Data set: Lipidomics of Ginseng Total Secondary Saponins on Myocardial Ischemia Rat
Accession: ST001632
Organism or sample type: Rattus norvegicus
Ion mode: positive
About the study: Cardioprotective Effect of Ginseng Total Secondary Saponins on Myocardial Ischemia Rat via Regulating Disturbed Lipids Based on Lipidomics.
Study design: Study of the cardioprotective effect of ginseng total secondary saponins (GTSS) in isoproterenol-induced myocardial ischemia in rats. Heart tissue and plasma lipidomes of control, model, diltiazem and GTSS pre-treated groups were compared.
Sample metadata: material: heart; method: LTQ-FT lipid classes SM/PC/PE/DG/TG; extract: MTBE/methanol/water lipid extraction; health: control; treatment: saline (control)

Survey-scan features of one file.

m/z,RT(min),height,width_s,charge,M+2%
550.290,7.84,1.9e4,10,-,-
991.672,7.84,1.4e4,4,-,-
546.355,7.89,1.1e5,5,1,-
570.355,7.89,1.1e5,6,1,-
502.314,7.89,5.2e4,4,-,-
485.287,7.89,3.6e4,4,-,-
518.322,7.89,2.2e4,6,-,-
601.325,7.89,1.2e4,7,-,-
577.324,7.92,1.5e4,6,-,-
514.293,7.93,1.4e5,5,1,-
497.266,7.93,4.2e4,5,-,-
950.552,7.93,3.4e4,5,-,-
668.354,7.93,9.0e3,4,-,-
528.308,7.95,2.6e5,6,1,-
454.293,7.95,1.6e5,5,1,-
981.593,7.95,3.7e4,5,1,-
907.579,7.95,3.1e4,4,-,-
490.293,7.98,1.4e5,4,-,-
466.293,7.98,6.8e4,4,-,-
473.266,7.98,6.0e4,6,-,-
449.266,7.98,3.9e4,6,-,-
504.309,7.98,1.7e4,6,-,-
679.510,7.98,1.4e4,9,-,-
992.598,7.98,9.5e3,9,-,-
968.598,8.04,1.2e5,4,1,-
485.287,8.04,8.2e4,6,-,-
980.619,8.04,6.5e4,4,-,-
944.598,8.04,6.2e4,5,-,-
502.314,8.04,5.0e4,6,-,-
496.340,8.06,1.3e6,6,1,2
518.322,8.06,4.6e4,5,-,-
1017.688,8.09,4.0e4,5,-,-
949.625,8.12,3.0e4,6,-,-
938.572,8.12,1.8e4,6,-,-
522.355,8.13,7.3e5,7,1,3
454.293,8.13,2.6e5,5,1,-
528.308,8.13,8.5e4,5,1,-
975.640,8.13,7.5e4,4,1,-
981.593,8.13,2.0e4,4,-,-
907.578,8.15,9.6e4,5,-,-
